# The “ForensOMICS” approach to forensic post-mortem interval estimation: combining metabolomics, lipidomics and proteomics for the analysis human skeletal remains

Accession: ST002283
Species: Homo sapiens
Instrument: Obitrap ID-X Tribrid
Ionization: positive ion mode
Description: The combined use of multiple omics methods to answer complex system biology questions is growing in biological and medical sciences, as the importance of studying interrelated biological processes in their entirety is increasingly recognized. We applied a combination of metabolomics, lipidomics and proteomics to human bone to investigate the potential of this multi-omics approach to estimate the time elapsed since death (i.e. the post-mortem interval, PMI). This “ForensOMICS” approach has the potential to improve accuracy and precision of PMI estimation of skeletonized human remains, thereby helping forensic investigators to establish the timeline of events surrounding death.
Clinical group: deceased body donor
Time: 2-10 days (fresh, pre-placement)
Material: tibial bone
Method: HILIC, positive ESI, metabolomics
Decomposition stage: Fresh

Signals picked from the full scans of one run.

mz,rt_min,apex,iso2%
822.5721,7.22,4.8e4,-
833.6366,7.22,4.7e4,-
453.2084,7.22,4.6e4,-
585.4428,7.22,4.3e4,-
724.5152,7.22,4.3e4,-
280.8668,7.22,4.1e4,-
181.0250,7.26,7.3e4,-
305.1558,7.27,5.0e4,-
747.0300,7.27,4.4e4,-
173.4604,7.28,1.4e5,-
658.4771,7.28,4.8e4,-
270.1073,7.29,6.5e4,-
708.4429,7.29,4.3e4,-
330.1647,7.30,1.8e5,-
393.2089,7.30,6.7e4,-
437.2347,7.30,5.4e4,-
349.1825,7.30,5.1e4,-
312.1541,7.30,4.7e4,-
481.2604,7.30,4.4e4,-
665.7944,7.30,4.3e4,-
725.0180,7.30,4.1e4,-
270.1913,7.31,4.3e4,-
572.2308,7.34,1.3e5,-
595.3072,7.34,7.5e4,-
313.1495,7.34,4.2e4,-
173.1026,7.36,8.3e4,-
717.5209,7.36,5.4e4,-
585.4426,7.36,4.6e4,-
594.2130,7.36,4.1e4,-
885.4477,7.37,4.1e4,-
656.4120,7.38,4.4e4,-
258.1439,7.38,4.1e4,-
115.0861,7.39,7.5e4,-
366.2017,7.40,4.5e4,-
129.1017,7.43,1.5e5,-
229.1650,7.44,7.2e4,-
385.2440,7.44,5.6e4,-
523.6681,7.44,4.1e4,-
721.5044,7.47,1.1e5,-
822.0694,7.47,9.6e4,-
582.2904,7.47,9.2e4,-
697.4379,7.47,8.5e4,-
636.7777,7.47,7.8e4,-
483.8771,7.47,7.5e4,-
387.2596,7.47,6.1e4,-
506.3914,7.47,5.2e4,-
888.1088,7.47,5.1e4,-
483.2554,7.47,4.5e4,-
696.0095,7.47,4.4e4,-
644.4067,7.47,4.3e4,-
270.1916,7.49,5.5e4,-
215.1382,7.51,2.7e5,-
200.1387,7.51,1.2e5,-
274.1499,7.54,1.1e5,-
173.4620,7.55,1.4e5,-
200.1273,7.57,1.7e5,-
708.5093,7.57,5.8e4,-
880.6118,7.57,5.6e4,-
907.5599,7.57,5.5e4,-
758.3691,7.57,5.3e4,-
548.3628,7.57,4.5e4,-
946.1509,7.57,4.2e4,-
735.2932,7.58,9.6e4,-
173.4591,7.59,1.7e5,-
509.3329,7.61,1.5e5,-
194.1168,7.61,1.3e5,-
695.5078,7.61,6.5e4,-
622.1024,7.61,5.5e4,-
761.5456,7.61,4.8e4,-
463.2540,7.61,4.1e4,-
508.3236,7.62,1.5e5,-
416.2845,7.62,1.4e5,-
328.2318,7.62,1.3e5,-
690.4923,7.62,1.2e5,-
753.9704,7.62,1.1e5,-
284.2057,7.62,9.3e4,-
565.3597,7.62,9.0e4,-
140.0813,7.62,8.7e4,-
920.6835,7.62,8.4e4,-
776.4835,7.62,8.1e4,-
401.2610,7.62,8.1e4,-
460.3106,7.62,8.1e4,-
682.9950,7.62,7.9e4,-
240.1796,7.62,7.7e4,-
139.1224,7.62,7.2e4,-
549.0601,7.62,6.4e4,-
616.9571,7.62,6.2e4,-
673.4942,7.62,6.1e4,-
640.4019,7.62,5.9e4,-
863.5341,7.62,5.5e4,-
885.5444,7.62,5.3e4,-
534.3856,7.62,5.3e4,-
363.2130,7.62,5.1e4,-
785.4898,7.62,5.0e4,-
342.2114,7.62,4.5e4,-
298.1849,7.62,4.2e4,-
626.3939,7.62,4.1e4,-
563.4289,7.62,4.0e4,-
174.0380,7.65,1.0e5,-
115.0861,7.66,1.8e5,-
